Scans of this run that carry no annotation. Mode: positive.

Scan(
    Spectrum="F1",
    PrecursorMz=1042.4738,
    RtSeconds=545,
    mzs=[226.953, 430.913, 362.925, 498.901, 158.965, 284.930, 427.855, 159.966, 738.703, 243.938],
    intensities=[1.000, 0.422, 0.371, 0.243, 0.162, 0.118, 0.105, 0.099, 0.095, 0.091]
)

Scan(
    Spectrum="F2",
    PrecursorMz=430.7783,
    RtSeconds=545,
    mzs=[311.296, 297.114, 158.962, 369.359, 227.952, 396.707, 125.133, 128.112, 411.251, 314.296],
    intensities=[1.000, 0.310, 0.304, 0.297, 0.291, 0.285, 0.279, 0.279, 0.272, 0.260]
)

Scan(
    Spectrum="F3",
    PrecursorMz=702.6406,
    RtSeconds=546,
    mzs=[226.951, 158.962, 362.928, 294.941, 227.951, 222.064, 160.967, 128.920, 373.382, 228.174],
    intensities=[1.000, 0.220, 0.189, 0.098, 0.094, 0.092, 0.084, 0.077, 0.076, 0.075]
)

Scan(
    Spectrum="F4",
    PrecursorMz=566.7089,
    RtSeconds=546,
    mzs=[226.952, 158.964, 563.384, 564.375, 228.809, 554.126, 465.721, 335.225, 315.133, 120.026],
    intensities=[1.000, 0.525, 0.213, 0.189, 0.169, 0.155, 0.146, 0.122, 0.111, 0.108]
)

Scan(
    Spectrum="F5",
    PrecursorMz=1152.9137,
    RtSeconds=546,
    mzs=[1151.274, 226.951, 789.558, 108.951, 1031.772, 970.698, 362.932, 355.065, 456.234, 200.948],
    intensities=[1.000, 0.543, 0.227, 0.220, 0.220, 0.213, 0.209, 0.191, 0.181, 0.177]
)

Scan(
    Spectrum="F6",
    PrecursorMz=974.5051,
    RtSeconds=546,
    mzs=[226.951, 430.918, 362.931, 216.925, 294.937, 566.895, 971.672, 158.963, 221.096, 498.902],
    intensities=[1.000, 0.473, 0.257, 0.216, 0.190, 0.157, 0.157, 0.154, 0.154, 0.152]
)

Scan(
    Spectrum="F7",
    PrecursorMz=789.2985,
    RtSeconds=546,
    mzs=[226.953, 158.962, 279.087, 189.090, 786.032, 787.569, 122.097, 297.105, 233.076, 251.086],
    intensities=[1.000, 0.374, 0.337, 0.303, 0.267, 0.247, 0.233, 0.233, 0.230, 0.219]
)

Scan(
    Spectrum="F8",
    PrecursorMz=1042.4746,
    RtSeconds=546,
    mzs=[226.951, 430.908, 498.905, 158.962, 362.930, 634.850, 294.938, 566.891, 122.851, 388.394],
    intensities=[1.000, 0.515, 0.219, 0.193, 0.176, 0.127, 0.115, 0.100, 0.077, 0.074]
)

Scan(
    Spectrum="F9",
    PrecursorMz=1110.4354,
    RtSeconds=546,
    mzs=[226.952, 430.916, 362.928, 566.898, 158.962, 498.897, 637.568, 362.176, 364.935, 405.464],
    intensities=[1.000, 0.426, 0.382, 0.356, 0.335, 0.297, 0.178, 0.175, 0.172, 0.163]
)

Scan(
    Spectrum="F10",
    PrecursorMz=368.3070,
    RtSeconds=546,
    mzs=[324.316, 368.312, 232.142, 308.285, 354.154, 169.980, 349.350, 208.114, 184.889, 361.786],
    intensities=[1.000, 0.474, 0.462, 0.449, 0.449, 0.423, 0.410, 0.397, 0.385, 0.359]
)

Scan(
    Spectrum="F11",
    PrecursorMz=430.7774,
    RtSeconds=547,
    mzs=[158.964, 311.289, 312.296, 159.131, 248.246, 210.180, 214.015, 226.949, 294.946, 313.291],
    intensities=[1.000, 0.989, 0.640, 0.263, 0.240, 0.234, 0.234, 0.223, 0.206, 0.206]
)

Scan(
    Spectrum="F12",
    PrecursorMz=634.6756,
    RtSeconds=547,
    mzs=[226.951, 158.963, 430.909, 227.952, 204.970, 491.851, 106.951, 269.110, 230.933, 519.884],
    intensities=[1.000, 0.441, 0.168, 0.104, 0.082, 0.078, 0.073, 0.072, 0.069, 0.069]
)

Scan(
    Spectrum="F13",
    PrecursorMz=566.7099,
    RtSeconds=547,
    mzs=[226.951, 158.965, 563.371, 150.975, 499.237, 496.320, 535.313, 425.133, 228.953, 296.349],
    intensities=[1.000, 0.708, 0.588, 0.197, 0.187, 0.163, 0.156, 0.150, 0.146, 0.139]
)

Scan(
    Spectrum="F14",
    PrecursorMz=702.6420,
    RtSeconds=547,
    mzs=[226.951, 158.961, 362.926, 227.954, 633.448, 216.943, 135.095, 265.073, 669.961, 682.391],
    intensities=[1.000, 0.287, 0.240, 0.103, 0.092, 0.084, 0.081, 0.079, 0.075, 0.075]
)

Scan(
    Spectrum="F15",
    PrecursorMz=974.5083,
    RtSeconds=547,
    mzs=[226.950, 430.912, 362.926, 158.963, 227.949, 498.902, 888.938, 744.870, 566.902, 284.899],
    intensities=[1.000, 0.402, 0.254, 0.233, 0.141, 0.090, 0.067, 0.066, 0.063, 0.062]
)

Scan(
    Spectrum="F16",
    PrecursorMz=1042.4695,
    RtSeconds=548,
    mzs=[226.951, 430.912, 362.926, 158.963, 566.896, 511.937, 154.812, 498.896, 463.802, 426.825],
    intensities=[1.000, 0.942, 0.623, 0.371, 0.192, 0.173, 0.170, 0.164, 0.158, 0.149]
)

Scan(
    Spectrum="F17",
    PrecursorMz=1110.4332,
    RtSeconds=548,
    mzs=[226.951, 430.916, 362.925, 566.887, 158.962, 498.895, 167.063, 219.946, 619.153, 932.790],
    intensities=[1.000, 0.416, 0.384, 0.365, 0.330, 0.282, 0.206, 0.156, 0.152, 0.152]
)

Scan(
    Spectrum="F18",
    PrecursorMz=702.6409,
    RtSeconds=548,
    mzs=[226.951, 158.964, 362.924, 227.950, 301.213, 294.931, 170.099, 488.876, 94.946, 675.313],
    intensities=[1.000, 0.229, 0.190, 0.160, 0.146, 0.106, 0.082, 0.081, 0.075, 0.075]
)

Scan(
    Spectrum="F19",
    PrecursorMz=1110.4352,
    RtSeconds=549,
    mzs=[226.948, 430.910, 158.962, 294.943, 431.917, 566.896, 498.890, 362.927, 506.333, 207.167],
    intensities=[1.000, 0.424, 0.271, 0.223, 0.190, 0.182, 0.144, 0.136, 0.123, 0.117]
)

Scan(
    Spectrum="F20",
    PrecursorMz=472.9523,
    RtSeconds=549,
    mzs=[172.114, 116.050, 471.370, 114.134, 303.120, 383.187, 275.081, 129.986, 173.121, 243.118],
    intensities=[1.000, 0.729, 0.483, 0.449, 0.424, 0.415, 0.398, 0.390, 0.390, 0.373]
)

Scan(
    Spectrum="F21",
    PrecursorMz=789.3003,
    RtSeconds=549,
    mzs=[158.969, 243.943, 786.587, 617.395, 353.165, 786.033, 730.505, 242.913, 99.045, 215.074],
    intensities=[1.000, 0.817, 0.672, 0.641, 0.588, 0.573, 0.458, 0.428, 0.412, 0.412]
)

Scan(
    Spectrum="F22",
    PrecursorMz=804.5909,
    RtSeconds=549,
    mzs=[226.949, 362.921, 158.966, 200.933, 161.024, 158.004, 207.907, 243.942, 503.118, 415.179],
    intensities=[1.000, 0.773, 0.459, 0.352, 0.346, 0.333, 0.321, 0.308, 0.308, 0.302]
)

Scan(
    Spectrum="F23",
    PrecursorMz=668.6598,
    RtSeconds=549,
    mzs=[226.949, 311.295, 362.924, 158.960, 461.836, 219.866, 283.262, 265.962, 665.655, 374.132],
    intensities=[1.000, 0.533, 0.375, 0.321, 0.238, 0.225, 0.221, 0.213, 0.213, 0.204]
)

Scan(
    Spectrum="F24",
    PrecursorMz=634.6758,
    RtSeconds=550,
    mzs=[158.964, 226.950, 230.930, 240.126, 104.895, 283.262, 199.193, 230.038, 326.302, 564.470],
    intensities=[1.000, 0.964, 0.247, 0.183, 0.176, 0.154, 0.151, 0.147, 0.147, 0.147]
)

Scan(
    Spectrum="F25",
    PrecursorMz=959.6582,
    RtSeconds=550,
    mzs=[226.952, 430.912, 434.903, 161.173, 174.940, 446.251, 620.535, 625.120, 148.033, 441.095],
    intensities=[1.000, 0.867, 0.531, 0.521, 0.469, 0.459, 0.459, 0.459, 0.449, 0.449]
)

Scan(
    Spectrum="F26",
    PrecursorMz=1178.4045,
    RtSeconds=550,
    mzs=[226.950, 158.961, 430.908, 294.943, 634.877, 362.927, 498.915, 242.933, 772.896, 974.792],
    intensities=[1.000, 0.625, 0.412, 0.347, 0.296, 0.271, 0.245, 0.209, 0.177, 0.177]
)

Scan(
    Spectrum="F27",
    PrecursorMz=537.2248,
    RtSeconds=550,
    mzs=[129.990, 534.323, 312.263, 366.901, 158.965, 239.242, 513.952, 281.055, 202.082, 535.364],
    intensities=[1.000, 1.000, 0.806, 0.746, 0.731, 0.731, 0.687, 0.657, 0.627, 0.627]
)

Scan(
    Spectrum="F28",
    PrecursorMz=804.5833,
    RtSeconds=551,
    mzs=[226.953, 158.961, 435.931, 735.302, 447.901, 801.592, 770.413, 638.864, 195.998, 430.889],
    intensities=[1.000, 0.661, 0.508, 0.449, 0.415, 0.415, 0.407, 0.390, 0.356, 0.356]
)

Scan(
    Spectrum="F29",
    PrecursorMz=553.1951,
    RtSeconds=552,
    mzs=[550.642, 242.928, 264.918, 307.107, 551.357, 283.258, 373.851, 518.832, 132.987, 270.286],
    intensities=[1.000, 0.511, 0.447, 0.447, 0.436, 0.426, 0.426, 0.426, 0.415, 0.415]
)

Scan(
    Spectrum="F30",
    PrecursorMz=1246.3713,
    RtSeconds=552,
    mzs=[226.955, 362.915, 665.578, 260.077, 361.018, 258.904, 442.865, 566.881, 430.917, 573.062],
    intensities=[1.000, 0.461, 0.426, 0.417, 0.417, 0.409, 0.409, 0.409, 0.400, 0.400]
)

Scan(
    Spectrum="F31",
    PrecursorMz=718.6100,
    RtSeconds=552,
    mzs=[242.924, 106.953, 326.400, 107.970, 216.919, 362.922, 370.024, 176.931, 226.945, 226.976],
    intensities=[1.000, 0.855, 0.656, 0.633, 0.611, 0.544, 0.511, 0.489, 0.489, 0.478]
)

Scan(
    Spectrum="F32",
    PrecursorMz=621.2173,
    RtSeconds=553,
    mzs=[596.651, 216.932, 573.406, 324.892, 226.949, 278.871, 215.088, 601.659, 238.151, 411.146],
    intensities=[1.000, 0.937, 0.825, 0.793, 0.778, 0.762, 0.730, 0.714, 0.635, 0.635]
)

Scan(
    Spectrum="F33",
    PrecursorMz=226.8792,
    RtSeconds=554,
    mzs=[116.971, 126.970, 214.152, 185.109, 159.986, 132.967, 98.964, 183.105, 155.055, 166.079],
    intensities=[1.000, 0.765, 0.643, 0.561, 0.510, 0.500, 0.490, 0.469, 0.459, 0.428]
)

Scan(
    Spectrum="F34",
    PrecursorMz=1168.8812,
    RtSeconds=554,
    mzs=[226.954, 333.188, 294.937, 468.379, 495.948, 242.922, 174.975, 329.247, 1103.221, 232.900],
    intensities=[1.000, 0.542, 0.514, 0.458, 0.448, 0.439, 0.421, 0.411, 0.365, 0.346]
)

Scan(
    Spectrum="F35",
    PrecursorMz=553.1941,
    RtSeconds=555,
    mzs=[551.632, 119.965, 115.965, 550.627, 118.945, 266.976, 551.376, 232.111, 369.210, 133.086],
    intensities=[1.000, 0.800, 0.785, 0.769, 0.754, 0.738, 0.692, 0.677, 0.662, 0.600]
)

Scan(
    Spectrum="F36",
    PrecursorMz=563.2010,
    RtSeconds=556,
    mzs=[158.968, 283.262, 560.803, 285.111, 375.184, 117.991, 226.942, 282.278, 307.153, 561.393],
    intensities=[1.000, 1.000, 0.978, 0.869, 0.848, 0.826, 0.826, 0.826, 0.782, 0.761]
)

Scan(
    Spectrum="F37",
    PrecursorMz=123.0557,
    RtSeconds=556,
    mzs=[107.072, 106.071, 121.086, 108.076],
    intensities=[1.000, 0.550, 0.550, 0.520]
)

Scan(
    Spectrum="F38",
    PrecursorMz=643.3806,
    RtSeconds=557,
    mzs=[121.009, 640.949, 155.005, 142.942, 412.810, 640.375, 172.112, 137.011, 633.909, 373.297],
    intensities=[1.000, 0.602, 0.582, 0.551, 0.541, 0.510, 0.500, 0.469, 0.469, 0.459]
)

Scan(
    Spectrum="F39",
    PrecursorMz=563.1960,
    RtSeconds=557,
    mzs=[542.962, 532.370, 177.109, 461.268, 226.948, 560.384, 281.309, 438.896, 543.309, 561.413],
    intensities=[1.000, 0.961, 0.846, 0.846, 0.788, 0.788, 0.750, 0.750, 0.712, 0.712]
)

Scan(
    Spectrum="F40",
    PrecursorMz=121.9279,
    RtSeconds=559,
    mzs=[107.073, 106.065, 107.702],
    intensities=[1.000, 0.526, 0.358]
)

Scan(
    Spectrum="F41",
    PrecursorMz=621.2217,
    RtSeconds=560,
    mzs=[513.614, 290.849, 283.044, 340.361, 182.951, 479.884, 200.896, 360.852, 619.629, 410.876],
    intensities=[1.000, 0.979, 0.939, 0.918, 0.898, 0.776, 0.714, 0.653, 0.653, 0.592]
)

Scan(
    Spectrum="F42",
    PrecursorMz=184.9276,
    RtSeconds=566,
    mzs=[116.974, 155.062, 126.965, 132.947, 116.995, 98.961, 128.046, 97.996, 100.955, 97.970],
    intensities=[1.000, 0.797, 0.789, 0.708, 0.545, 0.447, 0.382, 0.374, 0.358, 0.333]
)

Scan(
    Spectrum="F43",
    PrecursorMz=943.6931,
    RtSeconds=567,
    mzs=[187.052, 839.849, 232.897, 522.784, 647.643, 252.874, 777.707, 622.714, 761.596, 766.117],
    intensities=[1.000, 1.000, 0.915, 0.787, 0.787, 0.723, 0.702, 0.596, 0.596, 0.596]
)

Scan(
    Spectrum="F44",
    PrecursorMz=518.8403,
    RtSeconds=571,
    mzs=[170.981, 393.408, 406.852, 413.818, 367.403, 403.159, 248.909, 190.114, 387.787, 395.451],
    intensities=[1.000, 0.984, 0.938, 0.923, 0.908, 0.861, 0.831, 0.815, 0.815, 0.815]
)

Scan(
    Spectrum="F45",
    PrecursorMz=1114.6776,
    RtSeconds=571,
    mzs=[194.036, 196.033, 182.784, 983.271, 598.296, 645.260, 183.094, 836.244, 195.037, 329.124],
    intensities=[1.000, 0.464, 0.383, 0.282, 0.230, 0.225, 0.215, 0.215, 0.191, 0.191]
)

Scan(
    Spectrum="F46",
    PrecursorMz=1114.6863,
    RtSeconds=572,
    mzs=[194.034, 196.034, 192.015, 174.991, 148.977, 465.441, 192.053, 184.778, 198.035, 151.125],
    intensities=[1.000, 0.313, 0.184, 0.144, 0.137, 0.114, 0.109, 0.107, 0.104, 0.102]
)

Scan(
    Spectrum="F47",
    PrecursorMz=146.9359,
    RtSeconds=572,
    mzs=[121.963, 134.968, 104.008, 121.979, 112.034],
    intensities=[1.000, 0.402, 0.227, 0.174, 0.038]
)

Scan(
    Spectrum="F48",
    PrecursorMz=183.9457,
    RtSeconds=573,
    mzs=[97.968, 101.951, 126.962, 97.986, 111.963, 112.072, 98.972, 101.932, 98.960, 116.971],
    intensities=[1.000, 0.648, 0.422, 0.367, 0.336, 0.336, 0.328, 0.320, 0.312, 0.305]
)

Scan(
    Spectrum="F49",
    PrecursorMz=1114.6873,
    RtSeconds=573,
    mzs=[194.034, 196.033, 197.036, 821.877, 933.709, 193.817, 171.994, 176.204, 164.988, 193.017],
    intensities=[1.000, 0.269, 0.119, 0.080, 0.079, 0.066, 0.063, 0.063, 0.060, 0.059]
)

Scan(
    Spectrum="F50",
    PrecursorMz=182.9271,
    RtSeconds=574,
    mzs=[97.968, 101.951, 113.963, 99.976, 155.063, 116.969, 98.960, 112.980, 162.057, 169.086],
    intensities=[1.000, 0.926, 0.884, 0.568, 0.526, 0.484, 0.474, 0.474, 0.474, 0.463]
)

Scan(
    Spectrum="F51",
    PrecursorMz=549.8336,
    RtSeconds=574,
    mzs=[115.960, 133.971, 97.990, 483.777, 185.954, 284.818, 173.027, 160.147, 356.758, 398.973],
    intensities=[1.000, 0.412, 0.394, 0.388, 0.329, 0.306, 0.300, 0.282, 0.271, 0.265]
)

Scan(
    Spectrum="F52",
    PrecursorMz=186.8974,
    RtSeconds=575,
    mzs=[100.933, 114.957, 156.979, 113.972, 179.882, 116.973, 140.952, 117.937, 160.908, 105.945],
    intensities=[1.000, 0.785, 0.517, 0.466, 0.405, 0.396, 0.388, 0.354, 0.345, 0.302]
)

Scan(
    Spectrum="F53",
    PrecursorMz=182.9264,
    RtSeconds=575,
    mzs=[97.968, 118.944, 116.934, 140.950, 161.907, 112.953, 119.958, 102.935, 116.965, 130.968],
    intensities=[1.000, 0.476, 0.419, 0.409, 0.409, 0.390, 0.371, 0.343, 0.314, 0.295]
)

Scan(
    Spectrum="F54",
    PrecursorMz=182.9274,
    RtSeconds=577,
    mzs=[98.965, 113.966, 97.966, 136.971, 128.937, 159.971, 100.934, 101.951, 126.970, 103.955],
    intensities=[1.000, 0.979, 0.819, 0.553, 0.542, 0.511, 0.489, 0.458, 0.447, 0.436]
)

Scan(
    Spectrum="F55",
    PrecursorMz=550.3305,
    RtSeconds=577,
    mzs=[115.959, 133.972, 236.960, 534.412, 433.946, 191.119, 340.927, 179.005, 373.125, 131.970],
    intensities=[1.000, 0.706, 0.639, 0.571, 0.538, 0.445, 0.445, 0.437, 0.428, 0.412]
)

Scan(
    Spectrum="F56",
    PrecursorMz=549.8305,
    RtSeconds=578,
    mzs=[115.959, 113.960, 321.925, 133.970, 460.406, 329.959, 185.949, 202.966, 395.977, 248.972],
    intensities=[1.000, 0.503, 0.484, 0.445, 0.400, 0.387, 0.361, 0.355, 0.335, 0.323]
)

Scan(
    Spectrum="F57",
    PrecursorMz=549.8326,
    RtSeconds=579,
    mzs=[115.961, 339.942, 166.938, 128.116, 403.938, 522.766, 133.970, 247.924, 423.297, 433.960],
    intensities=[1.000, 0.710, 0.630, 0.530, 0.510, 0.510, 0.480, 0.480, 0.480, 0.480]
)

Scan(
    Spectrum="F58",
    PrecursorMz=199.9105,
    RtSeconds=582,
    mzs=[131.978, 116.980, 117.935, 141.973, 130.961, 113.968, 182.096, 168.078, 180.927, 156.979],
    intensities=[1.000, 0.897, 0.763, 0.691, 0.639, 0.577, 0.516, 0.454, 0.454, 0.412]
)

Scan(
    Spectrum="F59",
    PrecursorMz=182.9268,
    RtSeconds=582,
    mzs=[97.970, 116.973, 97.991, 99.968, 141.962, 98.972, 118.941, 167.071, 112.957, 132.964],
    intensities=[1.000, 0.355, 0.257, 0.206, 0.201, 0.192, 0.192, 0.187, 0.182, 0.178]
)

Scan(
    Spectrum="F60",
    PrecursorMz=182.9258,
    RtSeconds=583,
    mzs=[97.970, 118.941, 113.963, 115.001, 126.969, 152.906, 98.964, 128.935, 166.896, 111.078],
    intensities=[1.000, 0.554, 0.468, 0.312, 0.253, 0.247, 0.242, 0.242, 0.237, 0.231]
)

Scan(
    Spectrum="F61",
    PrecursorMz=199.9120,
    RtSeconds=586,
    mzs=[117.933, 115.979, 101.954, 156.959, 128.949, 158.965, 133.992, 160.951, 112.951, 116.975],
    intensities=[1.000, 0.887, 0.495, 0.464, 0.454, 0.433, 0.412, 0.402, 0.392, 0.392]
)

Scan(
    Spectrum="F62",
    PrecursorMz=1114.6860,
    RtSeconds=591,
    mzs=[194.036, 196.030, 193.026, 931.449, 174.988, 176.030, 195.022, 150.988, 163.850, 195.049],
    intensities=[1.000, 0.495, 0.250, 0.250, 0.218, 0.191, 0.191, 0.182, 0.182, 0.177]
)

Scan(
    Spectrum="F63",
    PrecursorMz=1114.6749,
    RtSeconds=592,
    mzs=[194.036, 196.033, 577.837, 207.024, 221.993, 159.106, 195.038, 665.051, 797.778, 184.224],
    intensities=[1.000, 0.815, 0.363, 0.240, 0.229, 0.224, 0.224, 0.218, 0.207, 0.201]
)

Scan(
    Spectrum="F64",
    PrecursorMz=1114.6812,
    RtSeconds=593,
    mzs=[194.035, 196.037, 818.155, 189.793, 602.704, 943.685, 139.050, 366.256, 547.931, 192.023],
    intensities=[1.000, 0.509, 0.284, 0.239, 0.216, 0.202, 0.197, 0.197, 0.197, 0.193]
)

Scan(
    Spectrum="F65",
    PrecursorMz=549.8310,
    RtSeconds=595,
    mzs=[115.961, 236.954, 378.941, 195.839, 166.958, 258.953, 331.994, 460.978, 529.788, 133.970],
    intensities=[1.000, 0.587, 0.557, 0.516, 0.505, 0.505, 0.464, 0.454, 0.454, 0.443]
)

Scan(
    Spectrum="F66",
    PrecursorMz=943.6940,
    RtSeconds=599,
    mzs=[651.265, 568.464, 341.202, 712.381, 794.711, 645.695, 344.331, 545.701, 675.262, 865.654],
    intensities=[1.000, 0.966, 0.810, 0.793, 0.759, 0.707, 0.673, 0.586, 0.569, 0.552]
)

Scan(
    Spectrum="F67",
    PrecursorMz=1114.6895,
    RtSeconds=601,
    mzs=[194.035, 196.036, 192.105, 185.992, 117.076, 106.887, 195.135, 493.300, 198.110, 195.038],
    intensities=[1.000, 0.522, 0.428, 0.409, 0.371, 0.283, 0.264, 0.258, 0.245, 0.239]
)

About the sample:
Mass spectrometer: maXis
This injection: method: Bruker maXis qTOF, positive ESI, C18 reversed phase LC-MS/MS; material: natural product library compound MLS001158477; run type: standard
Data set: NIH Natural Products Library
